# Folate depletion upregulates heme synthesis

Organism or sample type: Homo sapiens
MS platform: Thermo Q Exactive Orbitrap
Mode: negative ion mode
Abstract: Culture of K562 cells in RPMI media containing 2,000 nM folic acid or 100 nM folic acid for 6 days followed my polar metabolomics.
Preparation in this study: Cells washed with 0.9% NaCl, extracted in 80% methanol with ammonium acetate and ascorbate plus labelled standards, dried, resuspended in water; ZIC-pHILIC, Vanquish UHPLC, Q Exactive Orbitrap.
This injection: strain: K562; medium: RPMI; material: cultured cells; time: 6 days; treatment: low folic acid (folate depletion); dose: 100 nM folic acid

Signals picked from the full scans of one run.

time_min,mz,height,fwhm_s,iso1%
7.26,175.036,9.8e4,15,-
7.26,358.078,9.1e4,13,-
7.26,316.067,8.7e4,36,-
7.26,375.094,8.5e4,30,-
7.26,138.020,8.1e4,39,-
7.26,227.020,7.9e4,13,-
7.26,144.030,7.5e4,35,-
7.28,307.067,1.7e5,24,-
7.28,326.052,1.3e5,13,21
7.28,284.041,9.3e4,20,-
7.28,240.051,7.9e4,32,-
7.29,323.062,4.2e5,18,13
7.29,388.089,1.6e5,10,20
7.29,333.046,1.5e5,21,-
7.29,268.046,1.4e5,16,-
7.29,197.009,1.3e5,17,-
7.29,230.030,1.1e5,14,-
7.29,216.051,1.1e5,43,-
7.29,176.056,1.0e5,13,-
7.29,370.042,8.8e4,11,-
7.29,276.036,8.3e4,14,-
7.31,352.089,3.1e5,48,16
7.31,305.015,1.9e5,11,11
7.31,385.041,1.9e5,7,-
7.33,217.035,5.8e5,17,-
7.33,111.020,4.0e5,13,-
7.33,249.042,2.9e5,7,-
7.33,169.025,2.8e5,19,-
7.33,346.041,2.5e5,13,11
7.33,176.020,2.1e5,11,-
7.33,241.035,1.4e5,29,-
7.33,337.037,1.2e5,6,-
7.33,133.014,1.2e5,11,-
7.33,96.977,1.1e5,82,-
7.33,249.025,1.0e5,13,-
7.33,271.057,9.9e4,17,-
7.33,248.058,9.9e4,5,-
7.33,457.110,9.7e4,17,25
7.33,201.052,8.9e4,19,-
7.33,158.009,7.5e4,11,-
7.37,208.993,7.1e5,11,-
7.37,189.021,4.7e5,9,-
7.37,304.981,2.5e5,6,-
7.37,125.035,2.0e5,17,-
7.37,286.970,1.9e5,6,-
7.37,95.980,1.7e5,85,-
7.37,237.004,1.7e5,17,-
7.37,185.057,1.4e5,15,-
7.37,359.090,1.2e5,8,25
7.37,265.073,1.0e5,10,-
7.40,207.997,1.7e5,9,-
7.44,153.019,7.8e5,15,8
7.44,219.042,5.6e5,11,-
7.44,131.015,2.6e5,22,-
7.44,151.061,1.5e5,15,-
7.44,202.048,1.5e5,17,-
7.44,237.545,1.3e5,12,-
7.44,193.014,1.1e5,19,-
7.44,310.068,1.0e5,13,-
7.47,105.024,7.7e5,13,-
7.47,104.991,7.2e5,11,-
7.47,72.993,6.6e5,9,-
7.47,219.020,5.7e5,19,-
7.47,275.040,2.8e5,13,-
7.47,422.124,2.8e5,13,-
7.47,105.031,2.7e5,11,-
7.47,103.004,2.3e5,17,-
7.47,183.041,1.9e5,15,-
7.47,476.098,1.3e5,14,11
7.47,218.946,1.2e5,9,-
7.47,204.087,1.2e5,11,-
7.47,426.089,8.8e4,9,-
7.47,209.057,8.7e4,22,-
7.47,229.046,8.4e4,15,-
7.51,105.048,7.0e5,9,-
7.51,190.094,5.4e5,15,-
7.51,105.013,4.7e5,11,-
7.51,105.025,3.9e5,15,-
7.51,105.006,3.1e5,9,-
7.51,105.029,3.0e5,6,-
7.51,145.012,2.8e5,11,-
7.51,196.025,2.7e5,19,-
7.51,211.046,2.2e5,9,-
7.51,160.977,2.1e5,13,-
7.51,119.035,1.8e5,15,-
7.51,101.005,1.5e5,13,-
7.51,146.975,1.5e5,19,-
7.51,248.992,1.4e5,7,-
7.51,186.087,1.2e5,15,-
7.51,233.154,1.1e5,10,-
7.51,227.201,1.1e5,6,-
7.51,150.049,7.7e4,13,-
7.55,219.175,7.2e5,225,-
7.55,330.979,6.1e5,19,-
7.55,219.023,4.6e5,22,-
7.55,105.032,4.6e5,6,-
7.55,313.020,2.9e5,19,4
7.55,105.008,2.8e5,15,-
7.55,254.001,2.4e5,9,-
7.55,241.018,2.3e5,16,-
7.55,104.996,1.4e5,9,-
7.55,278.060,1.3e5,16,30
7.55,218.943,1.2e5,6,-
7.55,105.042,1.1e5,11,-
7.55,373.077,1.1e5,6,-
7.55,198.004,9.2e4,11,-
7.55,283.046,8.6e4,13,-
7.55,233.047,7.4e4,9,-
7.58,318.046,4.5e5,17,-
7.58,105.026,2.9e5,17,-
7.58,234.062,8.5e4,6,-
7.62,263.058,3.9e5,13,9
7.62,258.062,2.0e5,24,-
7.62,115.076,1.9e5,80,-
7.62,305.032,1.8e5,15,18
7.62,164.986,1.1e5,24,-
7.62,219.118,1.1e5,11,-
7.62,262.061,9.3e4,12,-
7.65,297.009,2.3e5,22,-
7.65,388.052,1.1e5,18,10
7.65,294.083,1.0e5,17,-
7.65,187.072,9.7e4,13,-
7.65,218.067,8.0e4,17,-
7.67,327.083,8.6e4,14,7
7.69,229.035,4.5e5,20,15
7.69,127.040,2.7e5,15,-
7.69,173.009,2.3e5,17,-
7.69,328.078,1.9e5,17,16
7.69,304.981,1.8e5,11,-
7.69,346.047,1.6e5,10,-
7.69,388.089,1.6e5,14,17
7.69,363.057,1.5e5,27,-
7.69,200.056,1.1e5,26,-
7.69,325.067,9.5e4,17,-
7.69,168.082,8.7e4,33,-
7.69,96.009,8.2e4,28,-
7.71,347.043,5.1e5,11,14
7.71,391.069,8.5e4,23,12
7.73,245.030,5.6e5,13,12
7.73,129.019,4.2e5,20,-
7.73,304.048,3.1e5,14,-
7.73,85.029,3.1e5,13,-
7.73,286.970,2.1e5,12,-
7.73,305.051,1.8e5,23,12
7.73,157.530,1.7e5,11,-
7.73,168.030,1.7e5,30,-
7.73,376.052,1.7e5,11,-
7.73,215.020,1.6e5,20,-
7.73,337.004,1.6e5,11,-
7.73,145.051,1.5e5,13,-
7.73,189.040,1.4e5,13,-
7.73,102.056,1.4e5,15,-
7.73,347.055,1.3e5,12,-
7.73,207.996,1.3e5,17,-
7.73,337.037,1.2e5,15,4
7.73,467.068,1.2e5,9,33
7.73,142.998,1.1e5,20,-
7.73,228.051,1.0e5,37,-
7.73,303.052,8.7e4,13,-
7.73,205.160,8.1e4,35,-
7.75,338.050,1.1e5,12,-
7.75,427.099,9.0e4,13,10
7.76,128.035,4.3e5,17,-
7.76,316.067,3.0e5,11,21
7.76,297.073,2.8e5,13,15
7.76,405.031,1.3e5,9,-
7.76,257.066,1.1e5,10,-
7.76,306.046,1.0e5,18,-
7.76,101.024,8.9e4,28,-
7.76,272.088,8.1e4,11,-
7.76,124.040,8.0e4,15,-
7.76,141.019,7.9e4,20,-
7.78,403.061,3.4e5,21,-
7.78,316.048,1.0e5,19,-
7.80,355.031,6.3e5,13,13
7.80,264.054,5.6e5,12,-
7.80,175.025,4.6e5,28,-
7.80,170.009,3.8e5,28,-
7.80,198.041,3.5e5,24,-
7.80,254.697,2.8e5,10,-
7.80,808.122,2.7e5,15,35
7.80,151.996,2.3e5,22,-
7.80,121.029,2.1e5,37,-
7.80,220.065,2.1e5,12,-
7.80,344.026,1.9e5,17,-
7.80,105.023,1.7e5,11,-
7.80,272.041,1.4e5,21,-
7.80,172.958,1.1e5,28,-
7.80,98.025,1.1e5,26,-
7.80,204.051,1.1e5,15,-
7.80,200.020,1.0e5,30,-
7.80,158.046,1.0e5,17,-
7.80,384.057,1.0e5,15,7
7.80,303.036,9.9e4,33,-
7.80,301.068,9.7e4,17,-
7.80,344.062,8.5e4,17,-
7.80,234.062,8.3e4,17,-
7.80,115.040,8.3e4,30,-
7.80,224.028,7.7e4,23,-
7.82,403.556,4.1e5,14,33
7.82,257.030,1.8e5,14,-
7.82,292.073,1.1e5,10,-
7.84,293.068,6.0e5,11,12
7.84,90.971,2.5e5,37,-
7.84,165.019,1.9e5,37,-
7.84,226.035,1.8e5,20,-
7.84,203.039,1.7e5,22,-
7.84,247.046,1.6e5,18,-
7.84,278.063,1.5e5,6,-
7.84,377.053,1.2e5,12,19
7.84,154.051,1.1e5,22,-
7.84,185.020,1.0e5,15,-
7.84,186.004,1.0e5,26,-
7.84,103.999,9.9e4,24,-
7.84,262.056,9.9e4,14,-
7.84,242.067,9.6e4,20,-
7.84,616.087,9.6e4,21,13
7.84,185.057,8.9e4,15,-
7.84,390.068,7.9e4,18,-
7.85,400.088,1.7e5,18,-
7.85,307.067,1.1e5,17,-
7.87,300.045,1.8e5,10,-
7.87,216.051,1.7e5,17,-
7.87,154.015,1.3e5,24,-
7.87,126.019,1.1e5,33,-
7.87,251.046,9.9e4,16,-
7.87,124.004,8.9e4,20,-
7.87,335.088,7.7e4,14,10
7.89,314.052,2.1e5,14,-
7.89,283.012,2.0e5,20,-
7.91,330.046,3.4e5,23,-
7.91,334.058,2.2e5,12,18
7.91,418.063,2.0e5,14,29
7.91,139.015,1.1e5,17,-
7.91,86.025,1.0e5,26,-
7.91,110.025,8.9e4,22,-
7.91,214.036,8.6e4,28,-
7.91,302.051,7.8e4,20,-
7.91,383.114,7.6e4,9,-
7.94,285.073,7.6e5,13,14
7.94,239.003,5.4e5,17,-
7.94,400.052,3.7e5,15,18
7.94,243.062,3.1e5,14,13
7.94,322.083,2.9e5,12,-
7.94,223.057,2.4e5,11,-
7.94,301.020,2.2e5,16,-
7.94,348.056,2.2e5,28,14
7.94,89.007,1.6e5,17,-
7.94,313.068,1.3e5,12,-
7.94,367.048,1.1e5,16,-
7.94,360.057,1.1e5,16,21
7.94,135.072,8.9e4,11,-
7.94,298.020,8.4e4,20,-
7.94,134.988,7.4e4,9,-
7.98,132.030,1.7e5,13,-
7.98,188.056,1.2e5,15,-
7.98,308.079,1.0e5,11,-
8.02,230.030,7.3e5,12,11
8.02,253.035,2.0e5,23,-
8.02,299.041,1.6e5,14,-
8.02,346.059,1.6e5,12,33
8.02,171.030,1.3e5,26,-
8.02,241.035,1.2e5,28,-
8.02,113.024,1.1e5,30,-
8.02,141.031,1.1e5,20,-
8.02,316.981,8.8e4,14,-
8.02,329.051,8.7e4,12,-
8.02,299.052,8.4e4,14,-
8.02,183.041,7.8e4,11,-
8.04,250.056,9.8e4,12,-
8.05,260.041,7.6e5,10,9
8.05,345.074,6.8e5,7,14
8.05,232.046,5.5e5,12,10
8.05,139.004,5.4e5,11,-
8.05,153.019,5.3e5,13,-
8.05,278.088,5.2e5,17,-
8.05,164.039,5.1e5,9,-
8.05,246.061,4.4e5,13,8
8.05,319.030,4.4e5,17,16
8.05,318.046,3.7e5,15,-
8.05,263.041,3.1e5,33,-
8.05,344.078,2.1e5,7,-
8.05,156.030,2.0e5,13,-
8.05,170.046,1.8e5,9,-
8.05,494.095,1.7e5,14,-
8.05,238.007,1.7e5,14,-
8.05,323.134,1.4e5,12,-
8.05,337.089,1.4e5,9,-
8.05,245.078,1.4e5,16,-
8.05,228.015,1.2e5,10,-
8.05,160.025,1.1e5,22,-
8.05,261.061,9.5e4,15,-
8.05,171.041,9.0e4,30,-
8.05,97.029,8.7e4,9,-
8.05,265.057,8.3e4,26,-
8.05,207.051,7.8e4,15,-
8.05,334.991,7.6e4,12,-
8.09,362.073,2.9e5,15,17
8.09,170.052,2.7e5,9,-
8.09,236.077,2.3e5,9,-
8.09,359.071,1.8e5,9,16
8.09,157.062,1.6e5,9,-
8.09,357.030,1.5e5,10,-
8.09,335.043,1.5e5,11,-
8.09,73.029,1.2e5,30,-
8.09,243.014,9.2e4,8,-
8.09,153.030,9.2e4,9,-
8.09,508.091,8.4e4,13,37
8.09,310.067,8.2e4,11,-
8.09,282.025,8.0e4,8,-
8.12,231.051,9.6e4,18,-
8.12,407.063,8.7e4,4,-
8.12,276.072,8.3e4,4,-
8.16,135.011,7.3e5,6,-
8.16,309.014,3.8e5,16,-
8.16,278.072,3.4e5,15,-
8.16,279.023,2.2e5,6,-
8.16,258.025,2.2e5,15,-
8.16,326.051,1.9e5,19,-
8.16,231.014,1.4e5,17,-
8.16,315.035,1.4e5,6,-
8.16,369.020,1.3e5,9,-
8.16,320.062,1.2e5,8,-
8.20,279.032,5.2e5,29,-
8.20,244.009,3.7e5,11,-
8.20,279.177,3.5e5,13,-
8.20,323.060,3.1e5,8,-
8.20,308.067,3.0e5,17,-
8.20,273.025,2.9e5,15,-
8.20,279.082,2.8e5,6,-
8.20,278.925,2.1e5,6,-
8.21,295.025,4.4e5,13,-
8.21,278.069,1.3e5,9,-
8.23,309.023,6.6e5,14,-
8.23,330.046,4.9e5,6,-
8.23,362.036,4.1e5,13,-
8.23,295.022,3.9e5,9,-
8.23,297.017,3.4e5,11,-
8.27,358.042,6.0e5,12,-
8.27,279.078,4.4e5,6,-
8.27,72.993,4.1e5,15,-
8.27,255.233,3.7e5,6,-
8.27,269.030,3.5e5,18,-
8.27,76.012,3.4e5,13,-
8.29,433.046,1.7e5,11,26
8.29,453.031,1.1e5,11,-
8.29,471.042,9.3e4,15,-
8.30,451.068,7.0e5,13,-
8.30,245.030,7.0e5,14,-
8.30,270.025,3.0e5,9,-
8.30,289.020,2.9e5,6,-
8.30,312.036,2.6e5,6,-
8.30,343.126,2.4e5,6,-
8.32,603.070,1.5e5,17,-
8.32,609.087,8.8e4,19,-
8.34,346.117,2.1e5,13,-
8.34,278.999,2.1e5,11,-
8.34,317.051,1.8e5,6,-
8.36,437.072,7.7e4,11,-
8.37,278.072,3.6e5,17,-
8.37,262.037,1.5e5,15,-
8.37,226.035,1.5e5,6,-
8.37,452.071,1.2e5,19,-
8.41,135.044,4.6e5,11,-
8.41,290.052,1.3e5,6,-
8.41,344.991,1.3e5,6,-
8.41,284.040,1.2e5,11,-
8.41,283.061,1.2e5,13,-
8.41,271.046,1.2e5,6,-
8.45,357.030,3.3e5,18,-
8.45,279.106,2.0e5,13,-
8.45,238.072,1.9e5,14,-
8.45,236.077,1.5e5,12,-
8.45,287.038,1.3e5,16,-
8.45,349.040,1.1e5,6,-
8.46,248.046,2.1e5,14,-
8.46,278.926,1.6e5,6,-
8.46,308.067,1.3e5,14,-
8.48,279.065,6.9e5,12,-
8.48,309.063,6.7e5,13,20
8.48,217.035,6.2e5,11,-
8.48,318.046,5.5e5,11,-
8.48,279.073,5.4e5,14,-
8.48,316.067,5.3e5,13,-
8.48,193.035,4.1e5,9,-
8.48,142.014,3.7e5,9,-
8.48,365.072,3.3e5,16,-
8.48,194.996,3.1e5,9,-
8.48,230.030,2.8e5,13,-
8.48,241.059,2.7e5,8,-
8.48,396.078,2.7e5,9,-
8.48,192.051,2.1e5,11,-
8.48,321.083,2.0e5,11,-
8.48,287.051,1.6e5,6,-
8.48,279.019,1.3e5,6,-
8.48,354.047,1.2e5,6,-
8.48,375.093,1.1e5,9,-
8.48,285.073,8.1e4,6,-
8.50,229.035,2.6e5,41,-
8.52,170.009,7.0e5,15,-
